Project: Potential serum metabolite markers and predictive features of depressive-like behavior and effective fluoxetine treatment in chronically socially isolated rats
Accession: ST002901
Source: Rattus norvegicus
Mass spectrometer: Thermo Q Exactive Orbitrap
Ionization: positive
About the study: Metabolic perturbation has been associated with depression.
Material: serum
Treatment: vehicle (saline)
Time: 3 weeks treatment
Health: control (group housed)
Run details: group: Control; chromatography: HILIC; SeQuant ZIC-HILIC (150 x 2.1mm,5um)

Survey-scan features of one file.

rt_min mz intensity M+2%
11.30 826.364 8.0e5 -
11.30 160.968 6.3e5 -
11.30 773.382 6.1e5 -
11.30 779.895 5.8e5 -
11.30 92.981 5.3e5 -
11.30 131.081 5.0e5 -
11.30 841.369 4.7e5 -
11.30 82.026 4.4e5 -
11.30 64.021 3.6e5 -
11.30 711.909 3.1e5 -
11.30 64.011 2.9e5 -
11.30 202.990 2.3e5 -
11.30 160.034 1.9e5 -
11.30 64.006 1.3e5 -
11.30 176.066 1.2e5 -
11.30 556.858 1.1e5 -
11.30 64.026 1.1e5 -
11.35 106.039 1.5e6 -
11.35 104.992 1.5e6 -
11.35 133.006 1.1e6 -
11.35 74.060 1.0e6 -
11.35 125.076 3.4e5 -
11.35 758.876 3.3e5 -
11.35 226.929 2.9e5 -
11.35 226.970 2.9e5 -
11.35 90.982 2.8e5 -
11.35 105.030 2.2e5 -
11.35 362.895 2.2e5 -
11.35 105.035 2.2e5 -
11.35 122.057 2.0e5 -
11.35 226.913 1.7e5 -
11.35 93.202 1.7e5 -
11.35 90.967 1.6e5 -
11.35 158.951 1.2e5 -
11.35 642.385 1.2e5 -
11.35 446.933 1.2e5 -
11.35 148.935 1.2e5 -
11.35 162.050 9.8e4 -
11.41 114.066 1.6e6 -
11.41 175.108 1.4e6 -
